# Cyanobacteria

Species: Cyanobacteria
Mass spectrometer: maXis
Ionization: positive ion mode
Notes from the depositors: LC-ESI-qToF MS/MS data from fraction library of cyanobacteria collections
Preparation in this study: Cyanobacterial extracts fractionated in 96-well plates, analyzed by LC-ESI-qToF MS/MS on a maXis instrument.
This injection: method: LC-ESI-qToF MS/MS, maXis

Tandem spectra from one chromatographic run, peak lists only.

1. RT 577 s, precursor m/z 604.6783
133.0934/27, 137.1294/23, 147.0643/25, 159.1212/22, 184.1249/23, 188.1482/25, 193.1265/24, 209.1414/24, 224.1555/31, 240.1677/21, 262.2520/22, 271.2430/22, 285.2638/22, 333.2449/24, 353.3174/22, 373.2884/22, 397.3859/31, 404.2419/32, 404.3419/21, 431.2889/40, 469.3517/22, 569.4421/21, 573.8514/25, 584.5301/26, 587.5247/44, 589.4933/27, 601.5302/31, 602.5084/100

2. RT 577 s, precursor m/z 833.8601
120.0920/39, 173.1109/36, 183.8065/37, 184.0709/38, 200.1101/37, 200.9696/43, 211.1028/46, 226.9488/54, 257.2453/45, 263.1228/43, 356.9134/37, 374.2076/43, 382.2297/48, 384.1111/40, 407.2364/42, 419.2088/38, 461.3419/37, 472.3742/42, 475.3239/38, 480.5136/38, 497.3068/58, 765.5184/72, 767.4619/51, 768.4550/54, 785.5188/39, 830.4625/38, 831.4166/37, 831.5186/100

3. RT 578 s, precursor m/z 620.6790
146.1149/39, 175.1721/38, 183.1729/37, 191.1762/50, 226.9518/39, 228.9504/38, 241.1677/50, 250.2282/37, 338.3423/46, 356.1917/39, 366.2285/39, 403.2740/48, 408.2121/39, 504.6556/41, 519.4150/39, 520.4223/39, 524.3062/42, 553.5678/57, 556.8170/54, 579.8564/39, 581.2996/50, 588.4990/47, 600.4492/39, 617.4393/79, 617.4824/51, 617.9265/39, 618.4337/68, 618.4697/100

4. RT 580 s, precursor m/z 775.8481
149.0569/8, 184.0696/8, 219.1694/9, 223.0901/8, 273.1022/13, 281.2316/9, 285.1427/8, 313.2710/9, 317.2125/11, 329.1997/9, 343.1837/10, 399.2497/100, 400.2507/40, 440.2903/8, 467.5439/10, 488.3046/8, 494.5587/8, 495.2887/13, 496.3933/9, 641.3995/9, 679.3946/11, 719.4250/8, 754.4938/9, 756.5248/8, 771.9972/9, 772.4080/10, 772.5060/11, 773.5146/17

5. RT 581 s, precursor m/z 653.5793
142.9310/31, 247.1811/31, 314.2458/36, 422.2340/30, 423.2502/30, 446.3398/49, 465.2273/55, 467.2326/42, 477.3168/31, 493.2578/35, 503.2367/54, 507.2750/100, 508.2736/99, 509.3600/30, 521.8212/33, 535.2679/40, 536.2726/59, 552.2733/79, 553.2696/68, 554.2924/53, 562.2549/61, 579.2496/76, 582.4850/31, 609.3138/35, 620.4158/76, 636.2874/35, 647.8608/35, 650.5307/36

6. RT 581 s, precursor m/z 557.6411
45.0069/49, 117.0670/65, 135.0471/51, 147.0979/57, 157.1019/76, 166.1474/71, 191.0029/85, 197.1121/62, 205.9591/54, 255.1467/54, 268.1917/68, 295.3051/61, 310.2759/56, 328.2722/58, 352.9131/100, 444.1983/58, 467.5424/50, 513.1393/64, 517.3918/56, 520.3677/64, 530.4293/60, 550.2999/51, 553.8907/56, 554.4678/40, 554.5036/58, 554.8565/82, 555.3669/56, 555.4649/40

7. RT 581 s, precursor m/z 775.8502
398.3381/5, 399.2487/100, 400.2513/32, 401.2563/6, 519.2653/4, 773.4941/5, 773.5950/5

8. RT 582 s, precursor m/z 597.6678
121.0993/38, 154.0861/37, 166.0884/52, 187.0742/44, 193.1733/62, 194.1619/44, 196.1244/44, 208.1179/51, 210.7789/44, 216.1075/37, 227.1713/43, 271.2112/47, 275.1942/41, 290.2185/39, 292.2254/48, 312.2911/40, 346.7944/38, 415.3144/39, 439.3468/39, 461.7561/40, 518.5627/52, 532.4661/38, 542.4580/42, 578.4646/100, 595.3248/38, 595.3747/50, 595.4413/63, 595.4819/58

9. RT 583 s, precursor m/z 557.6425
95.0469/81, 121.1037/77, 185.1334/74, 198.8959/61, 200.1016/81, 200.1635/72, 212.0897/63, 222.1412/97, 224.1226/95, 247.2063/72, 256.1491/81, 262.2551/68, 265.2055/74, 266.2142/70, 273.2634/100, 299.2680/75, 326.1991/67, 379.7400/67, 396.2402/72, 399.2444/68, 411.7982/63, 497.3825/63, 498.2127/67, 513.0000/79, 520.4997/82, 539.4686/67, 554.3820/77, 554.4678/75

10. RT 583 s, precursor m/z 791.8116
120.0418/15, 125.0129/15, 159.1136/16, 163.1143/16, 205.1547/15, 207.1375/17, 226.9537/19, 227.2165/15, 245.2329/18, 305.2188/17, 311.2665/14, 313.2676/21, 359.2440/15, 415.2231/42, 416.2214/19, 485.3849/14, 489.2399/48, 490.2439/14, 568.3616/14, 611.3959/16, 622.5859/15, 629.4066/19, 747.4783/17, 757.4921/21, 787.4828/16, 788.5112/17, 789.3765/18, 789.5156/100

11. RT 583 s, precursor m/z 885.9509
191.1763/25, 212.1390/26, 219.0575/25, 220.1751/40, 226.9485/30, 255.2168/30, 276.1789/31, 304.1726/26, 310.2516/26, 312.9633/26, 386.1806/26, 476.2613/31, 507.3594/26, 613.4542/32, 614.4749/42, 632.3154/26, 641.4549/30, 655.4552/28, 690.5955/25, 714.3499/29, 726.4254/28, 751.5298/100, 752.5350/40, 822.4897/28, 839.4454/31, 881.6139/50, 882.5698/31, 883.5525/58

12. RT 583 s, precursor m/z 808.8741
103.0358/13, 139.1078/12, 147.0787/14, 215.1201/16, 230.1503/13, 257.2490/12, 271.1688/13, 273.2305/13, 313.2758/22, 333.2098/30, 408.3449/12, 411.1766/12, 432.9392/18, 451.2004/14, 475.3297/15, 493.2550/14, 497.3115/52, 498.3126/19, 551.2918/22, 552.3007/13, 553.2984/24, 635.4817/14, 677.3917/13, 707.6380/13, 742.7015/14, 804.5090/46, 805.4978/100, 806.5054/44

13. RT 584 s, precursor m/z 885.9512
134.0709/26, 152.9917/25, 171.0802/24, 205.0923/26, 261.1127/24, 310.2870/29, 330.2696/27, 361.2953/27, 387.1084/24, 457.2441/27, 475.2307/26, 486.2627/25, 497.3076/32, 509.3744/31, 531.4711/25, 550.2590/24, 574.3029/28, 617.4239/24, 674.8750/25, 675.5007/28, 701.3380/26, 751.5338/100, 752.5397/77, 784.3152/28, 854.1017/28, 876.3666/27, 882.5350/49, 883.5827/47

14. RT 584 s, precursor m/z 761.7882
117.0715/42, 145.0635/41, 155.0909/42, 172.1098/42, 175.1171/50, 179.1078/44, 225.1380/49, 271.1396/47, 313.2726/66, 369.3545/41, 399.1216/46, 399.2460/75, 400.2458/42, 454.2917/44, 459.2675/43, 474.3704/42, 482.3768/55, 500.3990/69, 500.4365/42, 507.2550/75, 602.4478/49, 603.4645/56, 645.3927/41, 683.3898/42, 698.5215/48, 741.5585/50, 757.5173/100, 758.5127/43

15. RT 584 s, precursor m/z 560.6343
190.1599/33, 229.1917/40, 241.1264/36, 266.1139/32, 273.2328/43, 274.2514/34, 276.2156/36, 276.2685/38, 287.1289/37, 298.9242/38, 310.1889/32, 362.3059/39, 381.2659/39, 403.8063/33, 422.9535/41, 427.0804/32, 428.8958/32, 444.6690/33, 448.2639/32, 449.2756/33, 458.1126/41, 512.4419/38, 518.3008/32, 524.1931/33, 557.4009/100, 557.4708/46, 558.4054/91, 558.4847/56

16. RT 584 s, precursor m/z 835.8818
97.1027/39, 133.0659/37, 212.9864/37, 226.9512/100, 279.1202/38, 285.0826/42, 299.1031/37, 320.1683/37, 343.1030/37, 386.1889/55, 397.3029/48, 420.3833/40, 460.3815/40, 462.4286/48, 467.1991/37, 492.8712/39, 497.3099/79, 544.3237/37, 637.2293/42, 702.8667/50, 718.4571/42, 751.5242/38, 766.5673/48, 767.4546/50, 791.4366/41, 816.1343/47, 832.6741/46, 833.5260/51

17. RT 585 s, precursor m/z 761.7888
104.0443/61, 129.0522/52, 137.1319/54, 175.1092/52, 180.1079/55, 191.1023/59, 257.2015/63, 288.9189/76, 289.1422/53, 308.2540/53, 313.2733/80, 377.3557/55, 389.2373/61, 400.2523/100, 435.2574/59, 469.2962/55, 500.3980/78, 538.3376/54, 549.4379/57, 583.4402/69, 585.4628/69, 601.4438/63, 669.5304/53, 717.4695/97, 745.4976/59, 757.5234/56, 758.0448/56, 758.5126/64

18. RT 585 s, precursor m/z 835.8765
103.0420/54, 189.1296/41, 226.9505/100, 243.9387/46, 251.1392/41, 259.0910/39, 263.1339/41, 305.1247/40, 313.2631/36, 359.2182/47, 361.1934/70, 362.9317/63, 400.2575/48, 430.9093/38, 475.3202/38, 494.8879/43, 497.3122/58, 498.2966/42, 537.5807/37, 540.1906/39, 579.2731/77, 634.8708/54, 673.4596/37, 702.8540/47, 766.5057/45, 831.5298/49, 833.5396/46, 833.9843/44

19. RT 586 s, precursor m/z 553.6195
95.0849/35, 105.0678/33, 131.0788/37, 174.0786/33, 175.1198/46, 207.1378/56, 214.1555/43, 221.1568/64, 251.2467/34, 253.9314/38, 261.1321/46, 282.2808/33, 298.3156/33, 314.2664/56, 349.1262/38, 442.2053/39, 484.3078/39, 486.6929/38, 487.0925/38, 504.7594/41, 532.5315/33, 536.5106/37, 543.7298/33, 544.1335/32, 551.3584/56, 551.4207/100, 551.6116/80, 551.8172/35

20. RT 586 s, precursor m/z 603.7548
66.0827/49, 123.0806/43, 131.0879/44, 135.0751/43, 145.0987/48, 164.1506/43, 177.0579/48, 189.1323/43, 191.0500/44, 258.2248/46, 300.2813/46, 313.2807/49, 314.3135/54, 315.2844/43, 347.1621/51, 349.2786/45, 357.2710/50, 456.3469/47, 469.3827/46, 543.4236/59, 584.3704/59, 584.5676/55, 586.1901/56, 586.5080/74, 600.5547/44, 601.4822/100, 601.5527/58, 603.7502/50

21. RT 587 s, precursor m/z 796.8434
128.0752/13, 150.0987/13, 158.9682/14, 161.0928/14, 162.1350/15, 253.1201/13, 254.8834/17, 258.2491/13, 283.2041/13, 288.9163/25, 301.1749/14, 401.2630/15, 421.2241/23, 458.2530/13, 513.2844/13, 521.2495/13, 564.4551/13, 565.2888/14, 576.5413/13, 581.3652/37, 582.3533/32, 607.3821/48, 608.3763/21, 726.4979/13, 736.4988/14, 758.2870/14, 793.5071/100, 794.5043/61

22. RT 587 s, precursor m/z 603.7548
121.0994/37, 134.9987/40, 163.1555/38, 199.1374/39, 211.2041/40, 218.1104/36, 226.8658/52, 239.1851/37, 258.1884/35, 261.2220/53, 263.2004/35, 274.2282/40, 313.2774/35, 361.2801/35, 401.9370/38, 402.8031/37, 464.3431/40, 486.8067/44, 540.0516/38, 556.5266/45, 570.4791/69, 583.4468/35, 586.5123/100, 587.5236/49, 588.5065/56, 600.5345/56, 601.4655/44, 601.5292/49

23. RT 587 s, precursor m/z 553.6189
133.0888/49, 154.1209/39, 173.1517/42, 177.1187/40, 211.0711/46, 214.1495/48, 219.0607/46, 221.1417/55, 235.2653/41, 264.2625/43, 265.2790/37, 278.2365/39, 308.2817/37, 314.2642/56, 378.9109/40, 417.7477/56, 447.4173/37, 471.3327/44, 476.4081/39, 502.4727/40, 543.3972/45, 544.3591/46, 550.4816/46, 551.2708/41, 551.3454/64, 551.3731/45, 551.6398/61, 551.8282/100

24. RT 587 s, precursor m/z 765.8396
109.0703/33, 134.9964/30, 143.0311/32, 208.0178/31, 226.9511/42, 236.1477/39, 313.2724/68, 314.2735/75, 319.2432/30, 333.1979/32, 355.3364/31, 391.3252/37, 441.2891/38, 469.2728/100, 490.2681/30, 491.2796/37, 495.2835/42, 497.4140/30, 500.3953/46, 501.3939/40, 507.3553/33, 602.4486/31, 632.8064/32, 698.5529/35, 762.4667/42, 762.5164/34, 762.6000/33, 763.4989/96

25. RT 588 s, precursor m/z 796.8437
131.0694/17, 141.0696/15, 158.9590/15, 187.1450/16, 247.9388/15, 257.1875/15, 290.2389/19, 293.1276/15, 301.1607/15, 313.2706/27, 314.1683/16, 399.2512/25, 448.4148/14, 499.2301/15, 527.2080/17, 548.9938/16, 581.3658/100, 581.4387/14, 607.3785/94, 608.3870/21, 609.3876/17, 632.7005/17, 665.5345/15, 695.7884/17, 716.4999/16, 793.5107/45, 793.6148/16, 794.5129/32

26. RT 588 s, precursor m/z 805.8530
145.0465/19, 158.9642/35, 288.9183/16, 306.8959/17, 313.2735/21, 325.2329/15, 329.1722/17, 331.1891/23, 343.2831/17, 373.1134/15, 433.3324/15, 469.2737/15, 481.2812/17, 497.3104/100, 498.3145/34, 507.4130/19, 549.2725/31, 552.2764/20, 568.3187/17, 569.3237/27, 598.3536/15, 620.4377/16, 670.3790/18, 677.4187/30, 678.3802/19, 717.4484/19, 759.4675/16, 803.4885/86

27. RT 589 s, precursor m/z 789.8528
159.9682/9, 185.0407/12, 216.1400/33, 239.2368/19, 243.0827/12, 283.1569/10, 313.2729/24, 315.1887/13, 341.2841/9, 411.2491/9, 413.2597/9, 415.2258/13, 416.2263/9, 489.2489/25, 497.3080/100, 498.3086/26, 499.3129/9, 500.3112/10, 515.2729/17, 517.2780/12, 533.2710/42, 534.2767/11, 543.2903/13, 587.4883/12, 771.5106/9, 786.4578/9, 787.4862/10, 787.5781/18

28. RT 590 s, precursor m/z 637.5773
96.0856/17, 158.9655/28, 221.1939/16, 226.9490/17, 263.1215/37, 270.1408/16, 430.9086/16, 473.2276/25, 476.2207/23, 477.2214/23, 503.2549/31, 513.2266/24, 544.4205/17, 545.2579/100, 546.2609/24, 547.2709/25, 549.2831/21, 559.2679/65, 560.2759/22, 569.3107/16, 573.2596/16, 587.2654/29, 603.5439/16, 619.2903/51, 619.4866/18, 620.3021/25, 634.5110/21, 635.5333/26

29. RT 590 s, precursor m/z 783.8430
103.0378/29, 121.0971/40, 139.1477/27, 159.1134/23, 183.0545/24, 203.1077/22, 226.9517/26, 239.2374/26, 241.1554/23, 243.0813/30, 273.1840/37, 281.0380/25, 313.2727/86, 314.2812/45, 365.2315/22, 393.2987/25, 439.2011/23, 458.2227/22, 459.1859/28, 497.3091/100, 533.2668/35, 556.3477/25, 569.3179/26, 578.8316/30, 588.4685/35, 780.5273/28, 781.4958/65, 781.5882/31

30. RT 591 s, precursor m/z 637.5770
97.1025/57, 158.9637/47, 175.0745/48, 193.1587/55, 197.1623/56, 221.1828/47, 332.2317/56, 362.9378/67, 362.9681/51, 433.2057/48, 447.2253/48, 451.2125/49, 459.2180/83, 459.6886/48, 503.2442/50, 545.2565/92, 546.2679/100, 559.2610/52, 563.2537/66, 577.4960/46, 597.4188/47, 600.4996/53, 618.5054/64, 619.2902/62, 622.6026/50, 635.1548/82, 635.4106/53, 637.5836/48

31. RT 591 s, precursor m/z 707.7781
131.0828/13, 137.0989/12, 169.1160/12, 173.0410/12, 173.0949/12, 197.1317/17, 215.1461/42, 217.1525/20, 221.0882/12, 233.1477/16, 234.1616/23, 287.1402/11, 289.1822/26, 307.1955/11, 313.2715/100, 314.2762/18, 329.1415/12, 368.3026/13, 399.2438/21, 475.3145/16, 545.4172/28, 546.4227/26, 547.4355/17, 548.4370/14, 653.4359/12, 704.5116/20, 705.5082/21, 705.5583/22

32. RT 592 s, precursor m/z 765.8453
157.0993/8, 183.1125/8, 196.1187/8, 239.2307/7, 243.1214/7, 267.1661/9, 277.1483/8, 307.1951/8, 313.2731/100, 314.2765/21, 315.2812/9, 347.2185/8, 467.3657/7, 475.3165/11, 491.2587/14, 497.3017/8, 500.3893/8, 517.2783/16, 545.4180/23, 546.4216/15, 547.4312/7, 585.4485/30, 586.4566/7, 603.4612/10, 604.4576/11, 747.5070/9, 748.5164/8, 763.4962/9

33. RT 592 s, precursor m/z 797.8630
89.8676/12, 107.0840/12, 135.0769/11, 201.1280/11, 281.1674/11, 285.2865/12, 310.9838/11, 313.2714/55, 314.2778/16, 327.2918/13, 331.2277/12, 341.2724/12, 387.1149/12, 431.2547/12, 456.0647/12, 466.5405/11, 475.3231/12, 509.2828/13, 545.4247/17, 587.4772/18, 588.4717/15, 705.1666/12, 782.6382/11, 793.4915/25, 794.4222/15, 794.4924/100, 795.4940/24, 795.8062/12

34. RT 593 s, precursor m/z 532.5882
115.1115/52, 161.0695/68, 166.0895/65, 175.1316/58, 201.0283/66, 207.1141/63, 265.2729/58, 297.3049/66, 316.7937/61, 318.7855/58, 341.3472/63, 342.3393/66, 358.1465/56, 397.3293/62, 399.2514/63, 399.3030/63, 402.7379/62, 433.1825/79, 445.2299/55, 453.7820/70, 477.3378/69, 479.1959/52, 492.4190/59, 508.8653/54, 511.4766/52, 513.4360/56, 514.4691/63, 530.3895/100

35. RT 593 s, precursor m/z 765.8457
133.1004/8, 157.0989/8, 169.1003/8, 175.1107/9, 187.1516/10, 191.1016/8, 227.1319/7, 237.1620/7, 239.2367/8, 257.2487/12, 313.2739/100, 314.2769/27, 315.2841/8, 347.2242/10, 465.3604/9, 500.3900/9, 505.3823/12, 506.3907/14, 507.3933/7, 509.2724/10, 545.4199/18, 585.4517/26, 586.4553/16, 587.4670/8, 603.4577/15, 604.4649/12, 747.4980/8, 763.5004/10

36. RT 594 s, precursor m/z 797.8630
131.0804/23, 157.9931/26, 159.1182/22, 169.0838/26, 212.1413/24, 239.2304/36, 257.1895/35, 313.2708/100, 314.2769/57, 320.8759/23, 323.1183/23, 347.2135/33, 365.2343/26, 369.2650/23, 375.6821/27, 411.3166/24, 418.8652/23, 475.3280/28, 497.3167/38, 517.3478/24, 587.4626/52, 588.4702/28, 626.3483/24, 749.4660/23, 786.9669/26, 794.4868/98, 795.5120/50, 795.5914/25

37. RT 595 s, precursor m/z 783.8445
109.1031/17, 131.0858/15, 149.0565/13, 161.1293/15, 167.1128/15, 269.7902/13, 305.1894/13, 309.8442/14, 313.2730/83, 330.1272/13, 362.3158/13, 378.2435/14, 443.1746/14, 457.3273/13, 465.3538/15, 497.3082/100, 508.2726/14, 533.2656/24, 569.3279/15, 587.4655/24, 588.4651/19, 605.4671/17, 719.5037/15, 721.4443/16, 722.4522/15, 775.0498/13, 781.5155/24, 781.5700/35

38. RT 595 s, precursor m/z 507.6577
95.0834/50, 95.1028/55, 117.0925/52, 131.0872/53, 133.0866/61, 172.9663/61, 188.0981/100, 298.3176/45, 309.0320/55, 329.8704/69, 336.2618/51, 349.1318/47, 357.4159/62, 359.1900/47, 373.2115/50, 380.2856/59, 399.4417/59, 418.9831/60, 429.2771/48, 437.2376/49, 439.1537/45, 439.4081/49, 441.3248/65, 465.3364/49, 469.2679/49, 505.4145/47, 505.5048/58, 507.6624/55

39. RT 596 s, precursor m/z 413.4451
121.1011/66, 135.1137/78, 151.0723/61, 189.0083/59, 195.0746/92, 198.9625/70, 198.9990/81, 201.0139/78, 206.9878/92, 211.0672/70, 215.0172/67, 219.2070/69, 239.0918/62, 261.1565/61, 301.1356/59, 313.3034/64, 333.2291/62, 350.1795/91, 362.1982/59, 363.2100/100, 368.1796/61, 371.1638/77, 371.1997/80, 390.1899/62, 411.2336/64, 411.3033/64, 411.3596/69, 411.3930/62

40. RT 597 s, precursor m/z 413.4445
106.0322/82, 174.9689/47, 177.1339/57, 189.9862/57, 206.9850/59, 225.0403/55, 226.0866/64, 240.2378/58, 252.0723/70, 255.0317/57, 272.1124/76, 273.1178/67, 280.0673/47, 285.6897/64, 311.2538/51, 313.1736/58, 328.1092/54, 329.1408/49, 332.2020/72, 347.1172/63, 379.3883/47, 389.1962/54, 410.3646/53, 410.4695/100, 411.0703/59, 411.2498/57, 411.3038/95, 411.3558/67

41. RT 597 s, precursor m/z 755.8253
711.3783/10, 712.3866/6, 752.5295/5, 753.4918/100

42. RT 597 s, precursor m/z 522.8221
108.0808/78, 109.0657/69, 143.0710/85, 146.1049/76, 149.0953/78, 184.8946/100, 186.1250/84, 212.1238/87, 261.0344/76, 262.2543/87, 263.2606/89, 283.2331/73, 306.8950/87, 320.8651/64, 328.2498/95, 383.2716/82, 430.8164/96, 446.8012/80, 450.8354/64, 456.3150/76, 485.3000/64, 488.3162/95, 488.8440/84, 489.4337/67, 494.4120/71, 505.4143/84, 519.8263/64, 520.4390/69

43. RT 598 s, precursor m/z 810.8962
185.0397/12, 204.0724/8, 227.1587/8, 228.9166/8, 243.0898/14, 261.1115/8, 313.2750/11, 333.1962/10, 403.2797/8, 411.2842/9, 439.3206/9, 497.3098/52, 498.3166/17, 499.3119/11, 500.3185/8, 554.2968/12, 569.3272/12, 589.3568/8, 639.4011/9, 646.4706/9, 679.4083/14, 680.4088/11, 681.4094/14, 683.4023/12, 720.4341/11, 806.5153/17, 807.5192/100, 808.5244/68

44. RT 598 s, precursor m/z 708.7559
140.9654/15, 151.0603/16, 184.0732/26, 191.1814/19, 234.2006/18, 263.1646/20, 276.1684/16, 327.1371/17, 333.2986/16, 334.2074/17, 370.2218/16, 426.3555/17, 444.3487/16, 447.3654/18, 456.3707/18, 493.3125/100, 494.3196/37, 519.3310/87, 520.3286/29, 522.3391/16, 616.4185/17, 621.4134/16, 640.1992/18, 649.5068/18, 705.5038/25, 705.6763/17, 706.4795/62, 706.5170/28

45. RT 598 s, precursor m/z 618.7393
119.0795/24, 133.0540/24, 150.0641/50, 151.0627/23, 176.1185/28, 233.1177/23, 276.1519/25, 287.1988/49, 307.1533/27, 313.2744/55, 341.2136/24, 361.2449/30, 392.2714/36, 404.3129/27, 421.3094/39, 424.2995/28, 450.3180/100, 452.3246/40, 547.4694/28, 555.4176/23, 584.4827/23, 596.4362/23, 600.4636/52, 601.4855/26, 603.5133/23, 616.4487/33, 616.4984/55, 616.5392/33

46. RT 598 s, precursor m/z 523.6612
67.9198/53, 133.8701/54, 146.0690/48, 173.1340/46, 184.8847/48, 254.2921/48, 257.1655/44, 284.7726/44, 294.1432/61, 366.3116/43, 399.2435/59, 413.2666/53, 428.7666/52, 429.2117/62, 468.2561/64, 479.3572/44, 488.3285/100, 488.4838/52, 488.8369/99, 503.4976/44, 506.3951/49, 520.4966/59, 520.5920/65, 521.3339/57, 521.3930/48, 521.4030/46

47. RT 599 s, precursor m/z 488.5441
97.1004/45, 166.1599/40, 172.1144/67, 197.1398/51, 203.1725/38, 217.0795/40, 219.2249/37, 231.1895/42, 232.1253/50, 319.1436/44, 351.1994/44, 361.3622/41, 389.3778/61, 400.0430/44, 414.2783/55, 423.4146/73, 431.4118/42, 449.4301/44, 451.4507/40, 453.4042/37, 467.3760/40, 468.4413/41, 471.5084/52, 478.8302/41, 485.2852/39, 485.7828/74, 485.8618/43, 486.3465/100

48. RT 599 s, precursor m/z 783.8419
64.9630/15, 121.0991/15, 183.0649/15, 186.1261/23, 196.2188/15, 217.1410/16, 239.2346/15, 257.1836/20, 313.2734/32, 335.1612/15, 353.2203/26, 403.2486/28, 413.2725/19, 425.2920/17, 449.3246/17, 497.3070/100, 533.2700/19, 547.3576/15, 589.5120/15, 603.4612/17, 639.4040/15, 698.8242/15, 717.5071/15, 719.4377/15, 765.5261/15, 780.5265/24, 781.4437/21, 781.5105/33

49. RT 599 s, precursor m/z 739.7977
96.8888/49, 124.1221/35, 151.1141/42, 153.0428/42, 163.0809/38, 163.1521/38, 185.1357/36, 221.1205/46, 239.2367/41, 253.1257/41, 277.2176/66, 285.2417/36, 286.2385/44, 313.2722/45, 384.3129/43, 397.3849/41, 472.9483/38, 483.3026/59, 485.3049/40, 561.4550/100, 599.4252/74, 600.4340/66, 695.4883/44, 736.5421/45, 736.5867/47, 737.5012/65, 737.5462/51, 737.7299/38

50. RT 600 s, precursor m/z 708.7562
173.1496/36, 216.1421/71, 217.1467/42, 226.9452/38, 227.0658/39, 294.1565/37, 313.2794/60, 347.0789/36, 379.2813/38, 387.2569/45, 418.2464/35, 430.9032/35, 431.2419/42, 434.3259/44, 466.5329/60, 491.8094/41, 493.3163/71, 494.3209/57, 495.3220/47, 499.9181/39, 519.3337/65, 520.3246/46, 556.1630/42, 603.4932/40, 615.3858/40, 649.7700/36, 705.4712/56, 706.5090/100

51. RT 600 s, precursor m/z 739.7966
80.0499/27, 158.9617/27, 159.1156/23, 161.1351/30, 181.0832/24, 184.8946/23, 199.0608/22, 221.1824/23, 227.0298/22, 236.1533/23, 241.1980/23, 284.1850/24, 337.1236/24, 396.3499/26, 444.3105/25, 446.9022/27, 472.3596/24, 474.3759/36, 483.3122/45, 500.3994/33, 501.3963/22, 701.4984/23, 703.4656/24, 703.5131/27, 711.5901/24, 736.4990/31, 737.5056/61, 737.5689/100
